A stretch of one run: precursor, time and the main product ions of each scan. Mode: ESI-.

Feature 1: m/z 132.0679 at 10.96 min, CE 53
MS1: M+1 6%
132.0678: 999; 91.9721: 786; 91.9777: 716; 112.0414: 682; 57.0345: 564; 83.9892: 317; 67.0779: 282

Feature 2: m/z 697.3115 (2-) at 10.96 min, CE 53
697.3131: 999; 109.0183: 248; 130.0637: 200; 128.0365: 148; 112.0527: 128; 1100.6765: 128; 312.1299: 125; 1315.8756: 116; 1136.1119: 110; 322.2383: 108; 680.1283: 105; 356.5204: 99; 122.3965: 94; 123.5960: 92; 333.7025: 92; 103.8363: 88

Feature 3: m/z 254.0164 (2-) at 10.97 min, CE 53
333.0055: 999; 79.9579: 902; 213.8773: 727; 174.1289: 697; 136.2849: 610; 55.4977: 580

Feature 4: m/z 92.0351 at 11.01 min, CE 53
92.0352: 999; 80.6299: 58; 58.2820: 55; 63.9060: 53; 84.1292: 53

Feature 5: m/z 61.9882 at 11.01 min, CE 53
61.9883: 999; 56.9532: 5

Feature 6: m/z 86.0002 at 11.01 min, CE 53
86.0003: 999; 57.6600: 219; 84.2590: 203; 54.2873: 192

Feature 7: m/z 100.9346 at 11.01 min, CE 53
73.0297: 999; 59.0137: 775; 61.9320: 679; 55.0186: 602; 75.9241: 599

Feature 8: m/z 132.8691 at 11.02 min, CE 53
132.8692: 999; 91.9738: 123; 71.0140: 49; 115.0052: 39; 106.8842: 35; 50.9017: 30

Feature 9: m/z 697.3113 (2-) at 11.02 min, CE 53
312.1336: 999; 500.8002: 862; 132.1572: 804; 228.2742: 760; 158.1743: 719

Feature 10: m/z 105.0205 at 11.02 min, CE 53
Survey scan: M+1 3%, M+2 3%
105.0207: 999; 72.9934: 562; 88.0442: 318; 59.0138: 274

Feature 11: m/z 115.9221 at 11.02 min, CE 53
58.1789: 999

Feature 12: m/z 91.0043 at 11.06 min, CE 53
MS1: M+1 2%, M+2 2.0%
78.3588: 999; 88.5803: 952; 81.4220: 836; 65.4451: 803; 62.6364: 765; 65.1682: 762; 50.2386: 741; 52.6427: 741

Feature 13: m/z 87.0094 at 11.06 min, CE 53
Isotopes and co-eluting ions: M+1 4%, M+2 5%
87.0093: 999; 83.9554: 93

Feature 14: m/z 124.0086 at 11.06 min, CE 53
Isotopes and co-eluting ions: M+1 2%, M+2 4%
79.9578: 999; 124.0087: 452

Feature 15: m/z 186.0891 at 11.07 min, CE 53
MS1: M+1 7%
168.0786: 999; 91.9758: 877; 97.0420: 811; 101.0729: 630; 186.0897: 627; 57.8966: 529; 65.0562: 517; 64.9397: 508; 57.0456: 480

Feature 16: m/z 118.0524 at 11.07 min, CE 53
74.0249: 999; 64.4842: 450; 59.6620: 436; 59.9398: 394; 54.7386: 391

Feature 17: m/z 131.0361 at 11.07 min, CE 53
85.0666: 999; 113.0369: 920; 82.9320: 620; 109.9483: 573; 70.0299: 523

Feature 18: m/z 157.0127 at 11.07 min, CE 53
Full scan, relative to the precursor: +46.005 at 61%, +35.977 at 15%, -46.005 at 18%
89.0252: 999; 120.4408: 297; 128.9700: 294; 140.3296: 284; 118.7947: 278; 86.1181: 260; 100.6559: 259; 70.7743: 257; 66.5227: 245; 58.8023: 221

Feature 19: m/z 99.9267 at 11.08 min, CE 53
51.4742: 999; 97.1645: 900; 65.3752: 845; 69.8162: 709; 53.9272: 686

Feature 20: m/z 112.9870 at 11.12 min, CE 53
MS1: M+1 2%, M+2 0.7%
68.9957: 999; 85.0300: 285; 57.0344: 109; 103.9309: 55

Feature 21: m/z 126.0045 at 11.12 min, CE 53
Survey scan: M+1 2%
81.9536: 999; 126.0047: 418; 81.9613: 145

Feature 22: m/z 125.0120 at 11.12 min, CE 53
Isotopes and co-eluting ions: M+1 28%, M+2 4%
79.9577: 999; 125.0131: 367; 80.9572: 299

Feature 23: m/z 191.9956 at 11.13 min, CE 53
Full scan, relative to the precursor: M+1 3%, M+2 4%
79.9577: 999; 124.0088: 795; 91.9782: 49; 171.9802: 46; 83.8791: 45

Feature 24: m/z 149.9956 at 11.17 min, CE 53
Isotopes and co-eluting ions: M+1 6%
106.0058: 999; 108.5911: 830; 115.5872: 814; 114.9351: 808; 53.3205: 795; 96.7450: 765; 57.6772: 755; 56.7437: 638

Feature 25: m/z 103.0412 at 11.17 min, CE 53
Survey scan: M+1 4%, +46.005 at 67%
59.0137: 999; 103.0412: 915; 73.0295: 697; 57.0344: 483; 77.9726: 285

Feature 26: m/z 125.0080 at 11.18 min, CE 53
79.9578: 999; 80.9573: 296; 80.9620: 41

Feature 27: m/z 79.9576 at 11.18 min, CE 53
79.9577: 999

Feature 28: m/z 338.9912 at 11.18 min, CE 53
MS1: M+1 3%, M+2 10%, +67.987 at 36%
79.9577: 999; 124.0087: 774; 271.0049: 171; 319.9359: 20

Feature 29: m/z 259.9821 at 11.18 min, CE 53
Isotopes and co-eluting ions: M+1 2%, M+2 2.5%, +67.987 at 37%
79.9577: 999; 124.0088: 770; 191.9970: 75; 236.7861: 54; 255.7536: 49; 78.0990: 45; 65.0826: 45

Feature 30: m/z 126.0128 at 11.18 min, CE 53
81.9536: 999; 81.9612: 133; 126.0131: 65

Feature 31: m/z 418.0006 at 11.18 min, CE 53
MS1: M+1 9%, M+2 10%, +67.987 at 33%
79.9578: 999; 124.0087: 747; 271.0038: 150

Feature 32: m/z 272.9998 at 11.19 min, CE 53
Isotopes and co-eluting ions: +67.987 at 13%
79.9578: 999; 81.9537: 880; 124.0088: 638; 126.0047: 563; 272.9995: 118; 81.9612: 118; 126.0129: 81; 106.9822: 26; 152.9349: 20

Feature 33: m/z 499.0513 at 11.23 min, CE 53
188.1892: 999; 271.3645: 988; 316.8181: 943; 82.9252: 847; 267.5262: 827; 50.3383: 686

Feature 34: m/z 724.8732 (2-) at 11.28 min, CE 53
112.9871: 999; 588.8983: 436; 452.9231: 286; 520.9104: 191; 656.8861: 90; 316.9476: 70; 180.9737: 59; 384.9351: 54; 724.8760: 48; 248.9603: 43

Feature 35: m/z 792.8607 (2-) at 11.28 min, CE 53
112.9871: 999; 656.8863: 624; 520.9102: 514; 588.8983: 327; 724.8743: 171; 452.9224: 128; 384.9352: 118; 792.8609: 108; 180.9740: 103; 248.9605: 87; 316.9475: 80; 1064.8104: 45; 928.8357: 43; 996.8178: 42; 860.8511: 41; 1132.7986: 25; 1200.7831: 25

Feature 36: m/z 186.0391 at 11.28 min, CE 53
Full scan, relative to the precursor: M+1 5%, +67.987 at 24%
118.0525: 999; 74.0249: 559; 72.0092: 307

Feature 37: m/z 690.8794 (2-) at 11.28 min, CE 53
112.9871: 999; 656.8890: 136; 792.8577: 129; 248.9611: 125; 452.9234: 115; 520.9103: 112; 316.9487: 110; 588.9021: 109; 724.8701: 93; 180.9741: 89; 860.8577: 85; 928.8333: 63; 384.9338: 54; 1039.2111: 50; 868.3163: 47; 410.8968: 41; 529.7528: 41; 537.9189: 41; 168.3385: 38; 103.3881: 37; 142.3256: 36

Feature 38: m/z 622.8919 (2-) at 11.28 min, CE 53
997.4279: 999; 920.3668: 927; 146.8631: 890; 392.3751: 884; 301.1145: 865; 907.5191: 857; 197.7503: 792; 683.5751: 792; 227.8680: 790; 218.7224: 785; 193.1103: 668

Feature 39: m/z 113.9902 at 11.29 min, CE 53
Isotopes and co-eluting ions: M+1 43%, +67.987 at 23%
91.9742: 999; 56.4465: 205

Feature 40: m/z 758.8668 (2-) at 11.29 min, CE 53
112.9871: 999; 792.8600: 130; 248.9615: 124; 860.8508: 111; 180.9736: 108; 928.8399: 102; 996.8203: 97; 724.8719: 88; 384.9353: 81; 588.9008: 81; 316.9474: 79; 656.8854: 77; 452.9225: 76; 520.9066: 76; 1064.8021: 69; 1132.8009: 45; 974.2109: 28; 1026.9287: 25; 608.2370: 24; 494.2059: 23; 223.1298: 23; 291.0652: 22

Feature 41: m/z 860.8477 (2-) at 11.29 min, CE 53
724.8744: 999; 588.8983: 943; 656.8865: 413; 792.8622: 294; 180.9741: 235; 520.9095: 220; 452.9222: 201; 860.8469: 186; 248.9606: 186; 316.9472: 121; 1132.7981: 98; 1200.7814: 87; 996.8226: 77; 384.9336: 72; 1268.7760: 64; 1064.8044: 62; 1336.7528: 60; 928.8385: 58; 588.8031: 33; 1404.7651: 29; 656.9959: 23

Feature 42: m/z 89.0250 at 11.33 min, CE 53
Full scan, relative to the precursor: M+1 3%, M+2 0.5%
89.0251: 999; 71.0139: 27; 87.0095: 13

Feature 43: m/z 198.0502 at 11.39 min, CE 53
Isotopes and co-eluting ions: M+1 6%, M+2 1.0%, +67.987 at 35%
88.0411: 999; 130.0636: 135; 112.0533: 22

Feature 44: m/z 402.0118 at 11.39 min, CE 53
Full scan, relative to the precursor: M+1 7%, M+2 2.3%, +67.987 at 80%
88.0410: 999; 112.9872: 186; 130.0633: 165; 334.0234: 111; 266.0378: 75; 198.0503: 74; 91.9766: 46; 180.9739: 40; 156.0293: 34; 91.9713: 34; 112.0528: 26; 396.7106: 21

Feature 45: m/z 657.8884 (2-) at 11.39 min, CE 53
112.9869: 999; 521.9138: 340; 113.9903: 251; 385.9411: 152; 453.9274: 132; 589.9008: 98; 384.9362: 95; 520.9095: 78; 452.9214: 51; 180.9745: 41; 579.2487: 36; 1136.9288: 35; 657.8910: 34; 870.7836: 33; 833.4164: 32; 1129.5568: 31; 918.0322: 30; 918.7236: 29; 403.1921: 28; 91.3269: 27; 210.9905: 26; 191.3786: 24

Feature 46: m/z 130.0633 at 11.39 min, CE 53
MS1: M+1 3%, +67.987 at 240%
88.0411: 999; 61.9883: 30; 128.0372: 23

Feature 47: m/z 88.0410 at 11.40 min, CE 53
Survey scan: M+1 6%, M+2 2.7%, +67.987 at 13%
88.0410: 999; 69.4952: 19; 53.8785: 16; 50.3573: 14; 57.8038: 14

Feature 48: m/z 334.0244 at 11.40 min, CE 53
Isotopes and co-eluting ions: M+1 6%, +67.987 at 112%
88.0411: 999; 198.0499: 180; 112.9874: 129; 130.0635: 107; 91.9728: 101; 91.9787: 53; 112.0531: 43; 156.0300: 31; 246.9421: 28; 96.9239: 26; 325.1792: 25; 89.0466: 25

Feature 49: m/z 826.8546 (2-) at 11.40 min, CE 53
248.9604: 999; 1064.8153: 821; 1132.8026: 661; 180.9739: 602; 996.8184: 560; 860.8532: 519; 928.8331: 454; 792.8578: 434; 1200.7933: 432; 384.9355: 419; 316.9478: 405; 724.8733: 386; 588.8974: 343; 520.9088: 300; 656.8861: 278; 452.9231: 274; 1268.7740: 215; 1336.7676: 165; 1173.1633: 122; 731.5616: 118; 737.0150: 111; 848.5137: 110

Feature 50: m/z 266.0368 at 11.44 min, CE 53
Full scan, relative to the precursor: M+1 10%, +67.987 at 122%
88.0412: 999; 198.0501: 224; 130.0634: 138; 91.9770: 121; 143.8427: 56; 182.8457: 52; 68.0161: 43; 55.9096: 41

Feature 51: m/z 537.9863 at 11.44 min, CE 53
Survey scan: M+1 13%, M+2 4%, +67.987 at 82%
88.0410: 999; 112.9871: 477; 130.0635: 225; 402.0124: 203; 316.9481: 184; 91.9723: 99; 248.9610: 66; 469.9995: 47; 112.0533: 36; 334.0270: 33; 88.0650: 31

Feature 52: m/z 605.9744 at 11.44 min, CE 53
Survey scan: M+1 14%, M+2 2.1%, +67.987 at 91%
88.0411: 999; 112.9871: 612; 130.0636: 198; 470.0022: 158; 384.9359: 130; 91.9740: 115; 248.9610: 114; 316.9475: 79; 334.0256: 74; 198.0499: 62; 537.9848: 52; 470.0686: 35; 561.1118: 34; 320.3670: 33; 84.9914: 28; 58.9885: 26

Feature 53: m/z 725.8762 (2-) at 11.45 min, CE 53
112.9871: 999; 589.9016: 373; 113.9903: 235; 453.9254: 168; 452.9232: 163; 521.9129: 120; 588.8963: 101; 657.8900: 93; 180.9739: 67; 316.9485: 65; 520.9123: 63; 248.9604: 54; 384.9356: 47; 935.8010: 36; 656.8827: 36; 1117.1116: 35; 228.4526: 31; 1049.9281: 31; 174.5778: 30; 254.6902: 29; 216.3761: 28; 102.3533: 28

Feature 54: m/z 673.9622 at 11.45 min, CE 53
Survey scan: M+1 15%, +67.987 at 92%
88.0410: 999; 112.9872: 730; 130.0635: 205; 316.9489: 172; 537.9883: 170; 452.9218: 126; 91.9775: 74; 91.9717: 70; 402.0122: 61; 605.9760: 52; 384.9329: 51; 269.1054: 50; 198.0511: 49; 417.2545: 45; 108.9818: 38; 504.4999: 36; 108.9571: 34; 165.1913: 33; 84.0732: 33; 51.0694: 26

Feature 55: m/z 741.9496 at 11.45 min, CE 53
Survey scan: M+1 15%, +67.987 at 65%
88.0410: 999; 112.9870: 864; 130.0637: 168; 605.9738: 161; 384.9371: 121; 198.0506: 98; 520.9120: 93; 571.3618: 68; 555.8947: 55; 96.0914: 54; 161.0144: 54; 135.9403: 53; 96.0360: 48; 134.9162: 48

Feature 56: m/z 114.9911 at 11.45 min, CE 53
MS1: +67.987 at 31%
91.9737: 999; 84.2866: 249; 74.4020: 248; 109.5497: 235; 74.0260: 216; 74.8252: 206

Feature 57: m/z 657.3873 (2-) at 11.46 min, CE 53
112.9871: 999; 520.9105: 344; 384.9357: 244; 452.9230: 144; 588.8994: 90; 316.9479: 48; 248.9595: 48; 180.9738: 40

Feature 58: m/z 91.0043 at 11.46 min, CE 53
86.4452: 999; 66.2829: 839; 53.4633: 779; 60.3474: 668

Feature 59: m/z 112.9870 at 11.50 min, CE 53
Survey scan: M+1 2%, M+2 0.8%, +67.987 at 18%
84.9914: 999; 78.6368: 296; 74.3909: 257; 57.9538: 247; 50.5079: 233; 74.8742: 226; 58.4588: 210

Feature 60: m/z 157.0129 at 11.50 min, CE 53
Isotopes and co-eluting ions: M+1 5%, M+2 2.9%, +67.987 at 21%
89.0251: 999; 91.9773: 55; 91.9716: 35; 143.8218: 22

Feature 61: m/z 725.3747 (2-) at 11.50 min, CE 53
112.9871: 999; 588.8985: 345; 452.9230: 261; 520.9100: 140; 656.8880: 80; 316.9479: 79; 180.9740: 62; 384.9352: 60; 248.9603: 59

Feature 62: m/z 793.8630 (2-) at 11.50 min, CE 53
112.9871: 999; 657.8889: 475; 521.9125: 260; 589.9006: 224; 520.9109: 164; 113.9899: 139; 725.8783: 116; 793.8684: 116; 588.9001: 110; 180.9742: 102; 384.9364: 101; 316.9468: 94; 248.9607: 84; 860.8555: 76; 656.8862: 73; 385.9367: 66; 453.9291: 55; 452.9242: 52; 930.8548: 47; 347.4168: 41; 434.9581: 39; 154.6827: 37

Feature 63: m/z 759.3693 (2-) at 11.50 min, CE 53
112.9871: 999; 248.9608: 168; 180.9746: 116; 452.9231: 112; 316.9486: 106; 520.9134: 104; 928.8404: 104; 724.8737: 103; 588.8979: 98; 792.8644: 96; 656.8875: 90; 996.8174: 84; 860.8455: 78; 384.9356: 78; 1064.8081: 56; 1065.8052: 30; 113.9903: 30; 861.8597: 29; 997.8321: 28; 929.8214: 25; 1132.7922: 22

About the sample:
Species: Rattus norvegicus
Mass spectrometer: Thermo Q Exactive Orbitrap
Run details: treatment: vehicle (saline); material: serum; time: 3 weeks treatment; health: control (group housed); chromatography: HILIC; SeQuant ZIC-HILIC (150 x 2.1mm,5um)
Study: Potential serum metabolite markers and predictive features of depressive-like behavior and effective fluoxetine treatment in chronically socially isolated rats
